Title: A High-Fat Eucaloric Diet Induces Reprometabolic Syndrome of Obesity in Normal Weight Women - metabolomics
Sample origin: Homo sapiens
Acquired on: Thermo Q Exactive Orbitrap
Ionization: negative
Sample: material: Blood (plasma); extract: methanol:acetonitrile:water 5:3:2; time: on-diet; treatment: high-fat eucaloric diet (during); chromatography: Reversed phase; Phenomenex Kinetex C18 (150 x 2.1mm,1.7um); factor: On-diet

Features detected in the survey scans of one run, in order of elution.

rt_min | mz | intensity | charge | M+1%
0.53 | 422.923 | 8.8e4 | - | -
0.53 | 156.983 | 7.7e4 | - | -
0.53 | 126.030 | 7.6e4 | - | -
0.53 | 322.006 | 5.9e4 | - | -
0.53 | 384.977 | 5.5e4 | - | -
0.53 | 435.983 | 5.5e4 | - | -
0.53 | 437.980 | 4.9e4 | - | -
0.53 | 190.038 | 4.9e4 | - | -
0.53 | 357.994 | 3.9e4 | - | -
0.54 | 377.956 | 2.1e5 | - | -
0.54 | 85.999 | 2.1e5 | - | -
0.54 | 462.990 | 1.8e5 | - | -
0.54 | 176.935 | 1.5e5 | - | -
0.54 | 129.029 | 1.2e5 | - | -
0.54 | 150.888 | 1.2e5 | - | -
0.54 | 98.972 | 1.2e5 | - | -
0.54 | 441.972 | 1.1e5 | - | -
0.54 | 724.975 | 1.0e5 | - | -
0.54 | 268.871 | 9.5e4 | - | -
0.54 | 161.841 | 8.7e4 | - | -
0.54 | 421.481 | 8.4e4 | - | -
0.54 | 159.844 | 7.4e4 | - | -
0.54 | 172.027 | 7.0e4 | - | -
0.54 | 124.990 | 6.6e4 | - | -
0.54 | 375.985 | 6.4e4 | - | -
0.54 | 367.005 | 6.2e4 | - | -
0.54 | 149.011 | 5.6e4 | - | -
0.54 | 171.004 | 4.9e4 | - | -
0.54 | 201.051 | 4.8e4 | - | -
0.54 | 245.043 | 4.3e4 | - | -
0.54 | 174.946 | 1.6e5 | - | -
0.54 | 274.105 | 1.5e5 | - | -
0.54 | 196.894 | 1.1e5 | - | -
0.54 | 227.984 | 1.1e5 | - | -
0.54 | 351.977 | 9.0e4 | - | -
0.54 | 353.986 | 8.0e4 | - | -
0.54 | 485.979 | 7.6e4 | - | -
0.54 | 302.981 | 7.2e4 | - | -
0.54 | 193.035 | 6.9e4 | - | -
0.54 | 171.040 | 5.5e4 | - | -
0.55 | 250.976 | 3.2e5 | - | -
0.55 | 125.945 | 3.0e5 | - | -
0.55 | 246.982 | 2.7e5 | - | -
0.55 | 356.983 | 2.7e5 | - | -
0.55 | 354.986 | 2.7e5 | - | -
0.55 | 355.985 | 2.4e5 | - | -
0.55 | 300.005 | 2.3e5 | - | -
0.55 | 180.859 | 2.2e5 | - | -
0.55 | 199.804 | 2.1e5 | - | -
0.55 | 409.986 | 1.9e5 | - | -
0.55 | 106.921 | 1.8e5 | - | -
0.55 | 305.977 | 1.7e5 | - | -
0.55 | 108.918 | 1.7e5 | - | -
0.55 | 185.949 | 1.5e5 | - | -
0.55 | 256.016 | 1.5e5 | - | -
0.55 | 432.976 | 1.3e5 | - | -
0.55 | 407.990 | 1.2e5 | - | -
0.55 | 461.991 | 1.2e5 | - | -
0.55 | 357.982 | 1.2e5 | - | -
0.55 | 208.934 | 1.2e5 | - | -
0.55 | 327.486 | 1.1e5 | - | -
0.55 | 91.965 | 1.1e5 | - | -
0.55 | 383.485 | 1.1e5 | - | -
0.55 | 382.486 | 1.1e5 | - | -
0.55 | 160.061 | 1.0e5 | - | -
0.55 | 463.988 | 9.9e4 | - | -
0.55 | 411.984 | 9.9e4 | - | -
0.55 | 408.987 | 9.7e4 | - | -
0.55 | 116.003 | 8.6e4 | - | -
0.55 | 435.490 | 8.6e4 | - | -
0.55 | 384.484 | 8.1e4 | - | -
0.55 | 164.835 | 7.5e4 | - | -
0.55 | 127.014 | 7.5e4 | - | -
0.55 | 437.487 | 7.3e4 | - | -
0.55 | 161.011 | 7.3e4 | - | -
0.55 | 448.980 | 7.1e4 | - | -
0.55 | 236.799 | 6.4e4 | - | -
0.55 | 332.479 | 6.0e4 | - | -
0.55 | 193.023 | 5.5e4 | - | -
0.55 | 210.931 | 5.5e4 | - | -
0.55 | 275.481 | 5.4e4 | - | -
0.55 | 230.801 | 5.1e4 | - | -
0.55 | 174.051 | 4.8e4 | - | -
0.55 | 150.030 | 4.7e4 | - | -
0.55 | 395.967 | 3.9e4 | - | -
0.55 | 168.041 | 3.8e4 | - | -
0.55 | 80.915 | 3.0e5 | - | -
0.55 | 78.917 | 2.9e5 | - | -
0.55 | 328.485 | 2.9e5 | - | -
0.55 | 129.018 | 2.8e5 | - | -
0.55 | 147.029 | 2.7e5 | - | -
0.55 | 329.483 | 2.7e5 | - | -
0.55 | 330.482 | 2.5e5 | - | -
0.55 | 199.969 | 2.4e5 | - | -
0.55 | 164.839 | 2.1e5 | - | -
0.55 | 299.986 | 2.0e5 | - | -
0.55 | 460.993 | 1.8e5 | - | -
0.55 | 178.858 | 1.6e5 | - | -
0.55 | 331.481 | 1.5e5 | - | -
0.55 | 209.030 | 1.5e5 | - | -
0.55 | 464.986 | 1.5e5 | 1 | 32
0.55 | 74.939 | 1.5e5 | - | -
0.55 | 415.948 | 1.2e5 | - | -
0.55 | 166.834 | 1.1e5 | - | -
0.55 | 358.980 | 1.1e5 | 1 | 32
0.55 | 176.858 | 1.0e5 | - | -
0.55 | 515.992 | 1.0e5 | - | -
0.55 | 381.487 | 9.4e4 | - | -
0.55 | 490.489 | 8.7e4 | - | -
0.55 | 252.974 | 8.6e4 | - | -
0.55 | 417.946 | 8.1e4 | - | -
0.55 | 489.491 | 8.0e4 | - | -
0.55 | 222.010 | 7.7e4 | - | -
0.55 | 434.972 | 7.6e4 | - | -
0.55 | 760.951 | 6.9e4 | - | -
0.55 | 447.982 | 6.9e4 | - | -
0.55 | 224.007 | 6.8e4 | - | -
0.55 | 487.975 | 6.7e4 | - | -
0.55 | 110.916 | 6.6e4 | - | -
0.55 | 118.000 | 6.5e4 | - | -
0.55 | 178.949 | 5.4e4 | - | -
0.55 | 169.006 | 5.0e4 | - | -
0.55 | 420.482 | 4.9e4 | - | -
0.55 | 234.803 | 4.9e4 | - | -
0.55 | 201.802 | 4.8e4 | - | -
0.55 | 166.061 | 4.5e4 | - | -
0.55 | 422.479 | 4.0e4 | - | -
0.55 | 182.056 | 3.7e4 | - | -
0.55 | 204.070 | 3.5e4 | - | -
0.56 | 177.859 | 1.6e5 | - | -
0.56 | 174.860 | 1.3e5 | - | -
0.56 | 118.926 | 9.5e4 | - | -
0.56 | 179.860 | 7.2e4 | - | -
0.56 | 198.934 | 6.6e4 | - | -
0.56 | 173.081 | 5.9e4 | - | -
0.56 | 189.040 | 5.3e4 | - | -
0.56 | 180.855 | 5.3e4 | - | -
0.56 | 231.803 | 3.8e4 | - | -
0.56 | 157.862 | 3.1e5 | - | -
0.56 | 156.865 | 2.4e5 | - | -
0.56 | 162.842 | 2.2e5 | - | -
0.56 | 130.050 | 1.9e5 | - | -
0.56 | 151.873 | 1.8e5 | - | -
0.56 | 176.836 | 1.7e5 | - | -
0.56 | 200.931 | 9.5e4 | - | -
0.56 | 175.839 | 5.8e4 | - | -
0.56 | 158.862 | 3.5e4 | - | -
0.56 | 192.853 | 3.4e4 | - | -
0.57 | 203.103 | 1.5e5 | - | -
0.57 | 144.922 | 1.4e5 | - | -
0.57 | 100.932 | 1.3e5 | - | -
0.57 | 182.031 | 1.3e5 | - | -
0.57 | 213.879 | 1.2e5 | - | -
0.57 | 156.924 | 1.2e5 | - | -
0.57 | 128.891 | 1.0e5 | - | -
0.57 | 130.888 | 9.7e4 | - | -
0.57 | 463.954 | 8.6e4 | - | -
0.57 | 286.026 | 6.1e4 | - | -
0.57 | 335.982 | 5.8e4 | - | -
0.57 | 194.853 | 5.0e4 | - | -
0.57 | 330.015 | 4.8e4 | - | -
0.57 | 212.887 | 4.1e4 | - | -
0.57 | 168.831 | 3.7e4 | - | -
0.57 | 461.007 | 3.6e4 | - | -
0.57 | 184.012 | 2.6e4 | - | -
0.57 | 288.998 | 2.7e5 | - | -
0.57 | 137.872 | 2.5e5 | - | -
0.57 | 165.837 | 1.9e5 | - | -
0.57 | 163.839 | 1.8e5 | - | -
0.57 | 139.870 | 1.6e5 | - | -
0.57 | 204.994 | 1.3e5 | - | -
0.57 | 96.921 | 1.3e5 | - | -
0.57 | 176.874 | 1.1e5 | - | -
0.57 | 290.994 | 1.0e5 | - | -
0.57 | 403.950 | 9.4e4 | - | -
0.57 | 209.045 | 8.8e4 | - | -
0.57 | 688.997 | 8.2e4 | - | -
0.57 | 169.833 | 6.1e4 | - | -
0.57 | 293.992 | 5.9e4 | - | -
0.57 | 479.897 | 4.8e4 | - | -
0.57 | 181.000 | 4.7e4 | - | -
0.57 | 215.877 | 4.5e4 | - | -
0.57 | 710.980 | 4.4e4 | - | -
0.57 | 441.924 | 4.3e4 | - | -
0.57 | 99.007 | 3.9e4 | - | -
0.57 | 138.066 | 3.8e4 | - | -
0.57 | 306.938 | 3.6e4 | - | -
0.58 | 401.954 | 3.1e5 | - | -
0.58 | 296.038 | 3.1e5 | - | -
0.58 | 166.012 | 2.6e5 | - | -
0.58 | 118.898 | 2.4e5 | - | -
0.58 | 226.976 | 2.2e5 | - | -
0.58 | 169.863 | 1.6e5 | - | -
0.58 | 206.031 | 1.5e5 | - | -
0.58 | 124.014 | 1.5e5 | - | -
0.58 | 138.889 | 1.5e5 | - | -
0.58 | 112.998 | 1.5e5 | - | -
0.58 | 199.010 | 1.4e5 | - | -
0.58 | 289.995 | 1.4e5 | - | -
0.58 | 100.998 | 1.3e5 | - | -
0.58 | 264.998 | 1.1e5 | - | -
0.58 | 171.860 | 1.0e5 | - | -
0.58 | 443.921 | 8.5e4 | - | -
0.58 | 167.996 | 7.9e4 | - | -
0.58 | 152.883 | 6.9e4 | - | -
0.58 | 120.895 | 6.7e4 | - | -
0.58 | 112.014 | 6.1e4 | - | -
0.58 | 96.019 | 6.1e4 | - | -
0.58 | 126.903 | 5.3e4 | - | -
0.58 | 139.025 | 5.3e4 | - | -
0.58 | 459.913 | 5.3e4 | - | -
0.58 | 140.010 | 5.1e4 | - | -
0.58 | 152.001 | 5.0e4 | - | -
0.58 | 369.983 | 4.9e4 | - | -
0.58 | 158.938 | 4.8e4 | - | -
0.58 | 84.019 | 4.0e4 | - | -
0.58 | 100.925 | 3.5e4 | - | -
0.59 | 99.924 | 2.9e5 | - | -
0.59 | 136.050 | 2.8e5 | - | -
0.59 | 95.024 | 2.7e5 | - | -
0.59 | 107.024 | 2.0e5 | - | -
0.59 | 152.886 | 1.7e5 | - | -
0.59 | 110.035 | 1.5e5 | - | -
0.59 | 141.016 | 1.4e5 | - | -
0.59 | 260.024 | 1.3e5 | - | -
0.59 | 148.051 | 9.9e4 | - | -
0.59 | 174.955 | 9.7e4 | - | -
0.59 | 90.018 | 9.4e4 | - | -
0.59 | 188.971 | 8.6e4 | - | -
0.59 | 121.039 | 8.5e4 | - | -
0.59 | 112.039 | 6.3e4 | - | -
0.59 | 158.978 | 6.2e4 | - | -
0.59 | 151.889 | 6.1e4 | - | -
0.59 | 157.122 | 6.1e4 | - | -
0.59 | 202.987 | 6.1e4 | - | -
0.59 | 100.039 | 5.8e4 | - | -
0.59 | 119.024 | 5.7e4 | - | -
0.59 | 112.050 | 5.4e4 | - | -
0.59 | 104.952 | 5.2e4 | - | -
0.59 | 164.927 | 5.0e4 | - | -
0.59 | 128.045 | 4.5e4 | - | -
0.59 | 65.997 | 4.2e4 | - | -
0.59 | 169.952 | 4.2e4 | - | -
0.59 | 66.008 | 4.1e4 | - | -
0.59 | 215.009 | 3.8e4 | - | -
0.59 | 112.003 | 3.7e4 | - | -
0.59 | 90.008 | 3.4e4 | - | -
0.59 | 120.019 | 3.1e4 | - | -
0.59 | 178.062 | 3.1e4 | - | -
0.59 | 234.820 | 2.9e4 | - | -
0.59 | 114.030 | 2.6e4 | - | -
0.59 | 483.913 | 2.3e4 | - | -
0.59 | 175.072 | 3.1e5 | - | -
0.59 | 146.982 | 2.9e5 | - | -
0.59 | 135.970 | 2.8e5 | - | -
0.59 | 157.011 | 2.1e5 | - | -
0.59 | 108.019 | 1.6e5 | - | -
0.59 | 102.018 | 1.6e5 | - | -
0.59 | 105.018 | 1.5e5 | - | -
0.59 | 98.965 | 1.5e5 | - | -
0.59 | 157.061 | 1.4e5 | - | -
0.59 | 195.050 | 1.2e5 | - | -
0.59 | 140.045 | 1.1e5 | - | -
0.59 | 73.028 | 1.1e5 | - | -
0.59 | 134.035 | 1.1e5 | - | -
0.59 | 143.045 | 1.0e5 | - | -
0.59 | 174.886 | 1.0e5 | - | -
0.59 | 155.045 | 9.1e4 | - | -
0.59 | 154.061 | 8.7e4 | - | -
0.59 | 148.979 | 8.6e4 | - | -
0.59 | 141.029 | 8.1e4 | - | -
0.59 | 201.037 | 7.8e4 | - | -
0.59 | 73.969 | 7.8e4 | - | -
0.59 | 101.034 | 6.1e4 | - | -
0.59 | 110.023 | 6.0e4 | - | -
0.59 | 144.029 | 5.8e4 | - | -
0.59 | 215.936 | 5.6e4 | - | -
0.59 | 120.055 | 5.1e4 | - | -
0.59 | 147.065 | 5.1e4 | - | -
0.59 | 188.949 | 4.8e4 | - | -
0.59 | 189.087 | 4.6e4 | - | -
0.59 | 127.039 | 4.5e4 | - | -
0.59 | 142.050 | 4.4e4 | - | -
0.59 | 105.044 | 4.0e4 | - | -
0.59 | 189.003 | 4.0e4 | - | -
0.59 | 461.965 | 3.9e4 | - | -
0.59 | 145.050 | 3.8e4 | - | -
0.59 | 104.024 | 3.4e4 | - | -
0.59 | 171.077 | 3.1e4 | - | -
0.59 | 176.883 | 3.1e4 | - | -
0.59 | 94.028 | 3.1e4 | - | -
0.59 | 126.018 | 3.0e4 | - | -
0.59 | 159.040 | 2.5e4 | - | -
0.59 | 110.974 | 2.1e4 | - | -
0.60 | 255.087 | 3.1e5 | - | -
0.60 | 160.892 | 2.6e5 | - | -
0.60 | 177.033 | 2.3e5 | - | -
0.60 | 156.894 | 2.2e5 | - | -
0.60 | 159.893 | 2.2e5 | - | -
0.60 | 181.050 | 1.5e5 | - | -
0.60 | 164.895 | 1.4e5 | - | -
0.60 | 84.989 | 1.4e5 | - | -
0.60 | 158.892 | 1.3e5 | - | -
0.60 | 161.893 | 1.3e5 | - | -
0.60 | 187.097 | 1.2e5 | - | -
0.60 | 321.966 | 1.1e5 | - | -
0.60 | 74.960 | 1.1e5 | - | -
0.60 | 131.070 | 1.1e5 | - | -
0.60 | 162.967 | 1.1e5 | - | -
0.60 | 346.011 | 8.2e4 | - | -
0.60 | 112.987 | 7.9e4 | - | -
0.60 | 152.938 | 6.8e4 | - | -
0.60 | 96.976 | 5.8e4 | - | -
0.60 | 76.957 | 5.0e4 | - | -
0.60 | 383.987 | 4.3e4 | - | -
0.60 | 323.964 | 3.6e4 | - | -
0.60 | 124.039 | 3.2e4 | - | -
0.60 | 241.999 | 2.7e4 | - | -
0.60 | 464.973 | 2.2e4 | - | -
0.61 | 172.097 | 1.3e5 | - | -
0.61 | 216.853 | 1.1e5 | - | -
0.61 | 195.905 | 9.9e4 | - | -
0.61 | 218.963 | 6.5e4 | - | -
0.61 | 173.957 | 5.4e4 | - | -
0.61 | 383.967 | 3.5e4 | - | -
0.61 | 134.972 | 9.9e4 | - | -
0.61 | 260.999 | 9.0e4 | - | -
0.61 | 150.022 | 7.9e4 | - | -
0.61 | 283.994 | 7.1e4 | - | -
0.61 | 154.946 | 6.9e4 | - | -
0.61 | 82.953 | 5.1e4 | - | -
0.61 | 192.911 | 2.6e4 | - | -
0.62 | 76.969 | 1.2e5 | - | -
0.62 | 331.995 | 1.1e5 | - | -
0.62 | 100.984 | 5.8e4 | - | -
0.62 | 230.992 | 3.6e4 | - | -
0.62 | 122.032 | 1.6e4 | - | -
0.63 | 403.926 | 2.9e4 | - | -
0.63 | 203.020 | 2.6e5 | - | -
0.63 | 167.043 | 2.5e5 | 1 | 6
0.63 | 432.059 | 1.5e5 | - | -
0.63 | 205.017 | 9.3e4 | - | -
0.63 | 292.059 | 7.9e4 | - | -
0.63 | 243.039 | 6.6e4 | - | -
0.63 | 265.021 | 4.0e4 | - | -
0.63 | 284.980 | 3.8e4 | - | -
0.63 | 182.986 | 3.8e4 | - | -
0.63 | 493.073 | 3.7e4 | - | -
0.63 | 200.997 | 3.7e4 | - | -
0.63 | 274.141 | 3.0e4 | - | -
0.63 | 79.956 | 2.9e4 | - | -
0.63 | 172.022 | 2.4e4 | - | -
0.64 | 128.034 | 3.0e5 | - | -
0.64 | 213.049 | 2.1e5 | - | -
0.64 | 313.113 | 2.0e5 | - | -
0.64 | 85.028 | 1.7e5 | - | -
0.64 | 304.071 | 1.4e5 | - | -
0.64 | 120.011 | 1.4e5 | - | -
0.64 | 146.058 | 1.2e5 | - | -
0.64 | 347.108 | 6.0e4 | - | -
0.64 | 244.987 | 2.8e4 | - | -
0.64 | 309.119 | 3.1e5 | - | -
0.64 | 130.050 | 3.0e5 | - | -
0.64 | 159.029 | 2.3e5 | - | -
0.64 | 311.110 | 1.9e5 | - | -
0.64 | 254.088 | 1.8e5 | - | -
0.64 | 213.017 | 1.1e5 | - | -
0.64 | 193.035 | 1.1e5 | - | -
0.64 | 323.110 | 1.1e5 | - | -
0.64 | 99.007 | 1.0e5 | - | -
0.64 | 204.981 | 8.8e4 | - | -
0.64 | 247.023 | 6.8e4 | - | -
0.64 | 299.098 | 6.0e4 | - | -
0.64 | 156.027 | 3.6e4 | - | -
0.64 | 342.140 | 3.3e4 | - | -
0.64 | 173.008 | 2.1e4 | - | -
0.64 | 232.047 | 1.7e4 | - | -
0.64 | 168.066 | 1.6e4 | - | -
0.65 | 354.152 | 3.1e5 | 1 | 14
0.65 | 178.050 | 3.1e5 | - | -
0.65 | 223.046 | 2.9e5 | 1 | 10
0.65 | 269.088 | 2.1e5 | 1 | 8
0.65 | 466.053 | 2.1e5 | 1 | 18
0.65 | 125.023 | 2.1e5 | - | -
0.65 | 117.018 | 2.0e5 | - | -
0.65 | 175.024 | 1.7e5 | - | -
0.65 | 95.012 | 1.5e5 | - | -
0.65 | 310.115 | 1.0e5 | - | -
0.65 | 141.018 | 8.9e4 | - | -
0.65 | 83.012 | 8.8e4 | - | -
0.65 | 381.102 | 8.4e4 | - | -
0.65 | 165.040 | 7.9e4 | - | -
0.65 | 300.076 | 7.8e4 | - | -
0.65 | 353.062 | 6.7e4 | - | -
0.65 | 261.059 | 6.2e4 | - | -
0.65 | 357.104 | 6.2e4 | - | -
0.65 | 271.067 | 5.9e4 | - | -
0.65 | 434.107 | 5.7e4 | - | -
0.65 | 344.075 | 5.6e4 | - | -
0.65 | 97.028 | 5.3e4 | - | -
